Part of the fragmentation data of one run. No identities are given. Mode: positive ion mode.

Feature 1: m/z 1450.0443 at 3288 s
strong (>30%): 724.5814 725.6847 726.6663
medium (5-30%): 364.3422 365.2693 583.7234 707.7838 947.9192 948.9301
weak (<5%): 484.3338 584.5025 708.6904 946.8925 1260.3982

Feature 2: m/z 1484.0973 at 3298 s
strong (>30%): 760.6819
medium (5-30%): 651.4650 734.6371 735.6780 748.5974 749.7078 750.9013 774.7571 783.5281 1465.1998
weak (<5%): 551.2997 763.7915

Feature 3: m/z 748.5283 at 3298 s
strong (>30%): 704.5330
medium (5-30%): 184.0915 364.2847 387.3914 606.7454 625.6228 730.5697
weak (<5%): 482.3802 624.5472 662.4382

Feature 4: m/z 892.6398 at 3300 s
strong (>30%): 653.6753 709.6232 710.4424 833.6459 874.7478
medium (5-30%): 292.7491 564.0801 652.7809 739.7013 810.1288 818.3457 834.2657
weak (<5%): 292.1048

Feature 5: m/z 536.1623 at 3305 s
strong (>30%): 149.0446 281.0506 299.0610 415.0356
medium (5-30%): 167.0551 221.0839 223.0630 239.0943 341.0169 344.9757 359.0278
weak (<5%): 225.0425 326.9648

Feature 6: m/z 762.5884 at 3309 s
strong (>30%): 184.0555
medium (5-30%): 185.0655 378.2550
weak (<5%): 524.4578

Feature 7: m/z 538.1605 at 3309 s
strong (>30%): 149.0445 281.0505 283.0476 299.0609 300.0616 301.0580 346.9731 417.0335
medium (5-30%): 150.0431 151.0411 167.0549 221.0837 223.0640 225.0575 282.0508 343.0150 344.9757 345.9757 359.0284 361.0248 415.0348 416.0357

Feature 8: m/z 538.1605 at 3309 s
strong (>30%): 521.2690
medium (5-30%): 281.0678 283.0615 505.0598
weak (<5%): 239.2613

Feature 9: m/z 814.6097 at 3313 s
strong (>30%): 184.0729 185.0765 186.0772
medium (5-30%): 124.9996 187.0806

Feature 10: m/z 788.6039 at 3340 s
strong (>30%): 184.0767 185.1147 186.0937
medium (5-30%): 368.2750 620.5348
weak (<5%): 651.8804

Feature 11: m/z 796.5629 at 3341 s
strong (>30%): 184.0728
medium (5-30%): 146.9819 264.2686 655.5465
weak (<5%): 178.8359 190.1327 231.7786 233.2782 408.7434 433.8584 499.8966 556.2269 564.5517 691.8281 744.0741

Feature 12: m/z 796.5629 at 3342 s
strong (>30%): 616.6495 634.6525 655.6020
medium (5-30%): 618.6661 627.5783 652.6733 653.5818 654.5798
weak (<5%): 184.1048 604.9668 737.6083 753.6813

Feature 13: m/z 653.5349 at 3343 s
strong (>30%): 341.3097 342.3020 343.2748
medium (5-30%): 141.0329 144.9923 157.0666 161.1216 169.0918 171.0271 172.0631 173.0904 183.0709 184.1258 185.0615 197.0929 199.1298 201.1247 211.0629 212.1894 227.1741 268.2615 368.3465

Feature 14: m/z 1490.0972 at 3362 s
strong (>30%): 603.6060 604.5746 605.5774 744.5948 745.5815 746.5750

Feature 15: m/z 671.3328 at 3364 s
strong (>30%): 295.2113 654.3578
medium (5-30%): 279.3504 296.2404 340.1146 342.0090 652.1441
weak (<5%): 401.2706

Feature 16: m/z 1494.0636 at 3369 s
strong (>30%): 718.7145 719.6632 720.6549 774.6609 775.6674 788.7209
medium (5-30%): 733.8833 734.7634 760.6491 789.7239 903.8492 957.7657 1435.1012
weak (<5%): 721.5919 748.6689 835.7092 859.6018 877.8950 902.7445 958.8798

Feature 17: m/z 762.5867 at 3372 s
strong (>30%): 184.0405 185.1596 582.5656
medium (5-30%): 353.2885 378.2849 380.2434 385.2324 600.6916 745.9241 762.5837

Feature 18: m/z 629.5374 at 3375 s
strong (>30%): 341.3268 342.3137 343.2922
medium (5-30%): 270.1578
weak (<5%): 203.0670 204.2064 269.2123 271.1913

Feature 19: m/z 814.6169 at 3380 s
strong (>30%): 184.0597
medium (5-30%): 184.9878 186.0803 673.7188 771.5863
weak (<5%): 528.5007

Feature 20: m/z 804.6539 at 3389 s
strong (>30%): 624.6652
medium (5-30%): 282.1314 392.3834 416.2422 422.5007 612.6937 642.6794 644.0980 681.4130

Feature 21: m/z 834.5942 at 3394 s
strong (>30%): 184.1354 775.5854
medium (5-30%): 651.6707
weak (<5%): 550.3494

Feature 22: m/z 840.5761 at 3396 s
strong (>30%): 183.9872 655.6040
medium (5-30%): 184.9941 186.0675 742.7074
weak (<5%): 656.6108 699.6023

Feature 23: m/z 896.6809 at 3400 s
strong (>30%): 233.0987 611.4138 613.4077 751.8068 860.3564 879.0756
medium (5-30%): 772.3097

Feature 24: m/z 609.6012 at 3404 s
strong (>30%): 537.4755 551.5873 591.4677
medium (5-30%): 133.1002 141.1660 205.1690 223.2081 253.2072 267.1672 279.3291 307.3390 325.2813 355.1510 384.4538 399.6826 423.4512 517.7682 519.5176 592.8059
weak (<5%): 239.2334 395.2895 553.3687

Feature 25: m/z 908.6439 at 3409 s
strong (>30%): 274.0657 605.7505 852.6405 890.1372 890.9426
medium (5-30%): 282.2264 433.3679 524.4349 548.4476 563.8635 626.5027 641.3904 652.5465 653.4439 717.0928 752.6550 832.7159 835.6190 846.0955 848.6378 873.0878 891.6478

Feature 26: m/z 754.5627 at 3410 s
strong (>30%): 364.3150 365.2964 366.2698 390.3260 391.3187
medium (5-30%): 389.3610 613.5943 736.6284
weak (<5%): 266.2879 267.2663 735.6537

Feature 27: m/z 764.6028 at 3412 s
strong (>30%): 184.0730
medium (5-30%): 185.0766 186.0773
weak (<5%): 124.9996

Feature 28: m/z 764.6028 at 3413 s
strong (>30%): 183.9893
medium (5-30%): 184.9782 185.9784

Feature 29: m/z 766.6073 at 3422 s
strong (>30%): 184.0730 185.0766 186.0773
medium (5-30%): 124.9996 187.0806

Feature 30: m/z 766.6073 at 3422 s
strong (>30%): 184.0216 186.0916
medium (5-30%): 185.1551 187.0690 625.5989 668.4861
weak (<5%): 507.7051 546.7889 604.6509

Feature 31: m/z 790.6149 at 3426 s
strong (>30%): 184.0210
medium (5-30%): 185.0057 186.0466 649.7497 747.6775

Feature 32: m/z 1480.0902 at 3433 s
strong (>30%): 392.3615 393.4166 776.8108 777.5807 778.6243
medium (5-30%): 386.3210 391.4436 687.8403 702.7793 717.7155 718.7017 760.6865 762.8326 802.7822 872.5903 953.0726 953.9912 1026.0328 1026.7180 1420.3744 1421.2158 1462.0941

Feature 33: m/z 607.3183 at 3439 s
strong (>30%): 279.1138 280.1174 281.1197 607.3205
medium (5-30%): 223.0514 224.0543 225.0545 241.0625 242.0651 297.1243 298.1279 299.1310 337.1831 343.0875 344.0883 345.0902 362.0987 495.1976 551.2587
weak (<5%): 147.1165 243.0676 336.1806

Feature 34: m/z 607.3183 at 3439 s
strong (>30%): 279.0602 280.1700 281.1561 336.2234 337.1940 494.2831 495.2071 551.2732
medium (5-30%): 223.0093 241.1195 242.1179 272.2798 273.2666 297.1548 298.1215 299.1720 335.1476 355.2525 400.2488 438.2370 439.1701 550.2203

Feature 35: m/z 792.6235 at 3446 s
strong (>30%): 184.0729 185.0766 186.0772
medium (5-30%): 124.9996 187.0806

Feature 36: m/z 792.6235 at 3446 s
strong (>30%): 184.0019 185.0935 185.9954 651.5726
medium (5-30%): 187.0634 652.3885 749.6598
weak (<5%): 378.3458 549.6266 612.8523 733.4830 774.6484

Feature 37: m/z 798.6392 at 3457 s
strong (>30%): 657.6575 755.5742
medium (5-30%): 414.3639 675.6971
weak (<5%): 505.4138 756.7054

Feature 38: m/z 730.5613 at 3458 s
strong (>30%): 339.2886 340.2921 341.2945
medium (5-30%): 95.0853 293.3015 390.2746 391.2789 392.2813
weak (<5%): 97.1011 109.1009 121.1008 135.1165 292.2993 294.3068

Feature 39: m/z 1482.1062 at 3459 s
strong (>30%): 390.2587 391.7562 392.4327 729.7122 730.6733 753.6940 754.6747 980.9973
medium (5-30%): 340.4153 361.2952 498.5176 611.6472 637.6869 704.5582 729.0521 751.0469 752.6521 755.9112 778.6182 980.0668 1102.1338 1341.2428

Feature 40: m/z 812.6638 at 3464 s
strong (>30%): 184.0023 753.5768
medium (5-30%): 184.9462 627.6509 628.7797 629.6254 752.6714 794.7833
weak (<5%): 754.4409

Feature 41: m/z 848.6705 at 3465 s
strong (>30%): 614.5145 663.6689 777.7690 805.8563
medium (5-30%): 508.7696 707.5529 792.5619

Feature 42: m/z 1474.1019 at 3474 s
strong (>30%): 392.3359 579.6131 580.6991 581.6242 720.6047 721.7042 722.7725 752.7197 753.5774
medium (5-30%): 362.3058 393.2756 394.3837 582.6614 597.4689 613.8074 754.5724 971.3018 972.3386 973.0029
weak (<5%): 604.6539 746.7715 869.8778

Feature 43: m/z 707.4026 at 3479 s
strong (>30%): 351.3299 690.4176
medium (5-30%): 184.1094 322.0104 333.3088 371.0711 395.4074 587.6877 609.6516 688.3574 689.2065
weak (<5%): 390.1617 422.3948 449.4217 617.6147 635.4807

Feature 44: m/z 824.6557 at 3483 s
strong (>30%): 644.6738 662.6760
medium (5-30%): 184.0236 264.3058 590.3289 632.7426 645.5724 655.6954 683.6595 806.8408
weak (<5%): 579.3809 726.4834 796.3397

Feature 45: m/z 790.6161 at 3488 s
strong (>30%): 184.0544
medium (5-30%): 185.0743 186.1165 605.6776 747.6244
weak (<5%): 433.4059 608.0074 649.6228

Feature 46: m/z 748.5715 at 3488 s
strong (>30%): 184.0753 185.0590 607.5591
medium (5-30%): 280.3085 339.9414 364.1998 435.2542 478.2404 480.4366 496.5246 537.4644 579.6958 580.6488 605.5809 606.5874 625.0699 650.5986 651.6936 729.5477
weak (<5%): 690.0797

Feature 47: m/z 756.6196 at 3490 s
strong (>30%): 575.5289 657.6483 658.7621 697.5172 737.8328 738.7220
medium (5-30%): 233.1716 451.3505 478.5827 486.3622 487.3886 563.8127 573.5941 593.8015 614.6044 615.4832 633.5025 659.7236 672.6709 692.9001 695.8798 696.4982

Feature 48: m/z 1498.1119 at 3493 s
strong (>30%): 605.6255 746.6682 752.5568
medium (5-30%): 361.3004 392.2182 655.5759 734.7044 735.7159 748.7863 762.6651 763.6782 796.6699 996.7992
weak (<5%): 736.7141

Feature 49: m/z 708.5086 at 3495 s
strong (>30%): 496.2680 551.3278 552.3306 608.3927
medium (5-30%): 495.2643 607.3894 664.4567

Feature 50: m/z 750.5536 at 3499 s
strong (>30%): 607.6355 608.6523 609.6279
medium (5-30%): 390.3874 606.6462 707.5601
weak (<5%): 364.3378 365.2047 605.6379 663.5978

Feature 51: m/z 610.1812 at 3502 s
strong (>30%): 285.0091 355.0694
medium (5-30%): 149.0446 221.0840 239.0945 281.0507 299.0612 344.9759 400.9840 415.0359 418.9946
weak (<5%): 167.0551

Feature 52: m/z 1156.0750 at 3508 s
strong (>30%): 588.7188 589.6174 590.5593
medium (5-30%): 330.3482 335.2947 488.3333 505.4376 527.3117 849.6101 876.6449 933.8163 948.1068 1082.7917 1093.1653 1119.9486 1124.1196
weak (<5%): 503.4709 569.2352 1043.2759

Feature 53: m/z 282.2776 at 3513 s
strong (>30%): 252.3153 265.2856
medium (5-30%): 93.0923 111.0861 135.1254 139.1000 170.2035 211.1006 247.2417 248.1980 266.2106
weak (<5%): 148.9864 150.1494 176.8957

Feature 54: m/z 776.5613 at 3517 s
strong (>30%): 184.0790 392.3135 733.4941
medium (5-30%): 385.3359 414.3194 419.7862 613.6711 635.4215 716.9989 758.7452
weak (<5%): 329.3230 384.3905 412.3474 614.7353 653.6184

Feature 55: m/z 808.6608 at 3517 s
strong (>30%): 184.0729
medium (5-30%): 185.0764 186.0775

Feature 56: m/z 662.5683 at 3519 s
strong (>30%): 607.4453
medium (5-30%): 364.2102 551.6500 630.2954 644.6595
weak (<5%): 304.3627

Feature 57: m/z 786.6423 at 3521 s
strong (>30%): 184.0758 294.2668
medium (5-30%): 727.4774 743.8024
weak (<5%): 241.2530 295.3220 430.3892 556.5189 646.6210 728.0972 768.5945

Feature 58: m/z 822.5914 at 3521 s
strong (>30%): 681.6232
medium (5-30%): 184.1001 660.8580 763.7021 804.7783
weak (<5%): 480.2499 724.7175 762.7031

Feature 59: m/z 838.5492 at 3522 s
strong (>30%): 658.7173 676.7072
medium (5-30%): 646.7261 660.7803

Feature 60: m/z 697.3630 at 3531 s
strong (>30%): 311.2664 680.4112
medium (5-30%): 312.3795 324.1463 340.0355 667.7653
weak (<5%): 271.2152 361.2184 379.2496 497.4714 678.3466 679.1782

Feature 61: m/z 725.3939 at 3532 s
strong (>30%): 364.2744 365.2842 627.6197 681.5203 682.5215 707.6034
medium (5-30%): 343.2966 361.3148 362.2781 386.3609 483.4112 561.4920 563.6235 600.5404 601.5905 602.6826 623.4282 624.5148 680.5262 706.6282 708.5887
weak (<5%): 605.7340

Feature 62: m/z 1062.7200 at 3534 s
strong (>30%): 498.4090
medium (5-30%): 311.2637 413.1844 418.3608 424.2428 428.1544 436.5106 460.4357 473.1687 480.2609 578.3459 634.8845 641.6710 792.8022 806.8003 812.4537 814.5696 841.6090 964.3018 975.0493 1003.8556 1044.8784

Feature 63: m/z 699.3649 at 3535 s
strong (>30%): 323.3030 325.3389 682.2906
medium (5-30%): 305.1947 324.3810 340.0817 342.0017
weak (<5%): 307.3804 341.0179

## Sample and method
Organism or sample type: Mus musculus
Acquired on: LTQ Orbitrap Velos
Method: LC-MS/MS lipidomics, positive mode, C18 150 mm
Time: 1 days
Extract: MPLEx chloroform/methanol, lipid phase
Material: brain cortex
Strain: C57BL/6J
Treatment: West Nile virus E218A mutant
Project: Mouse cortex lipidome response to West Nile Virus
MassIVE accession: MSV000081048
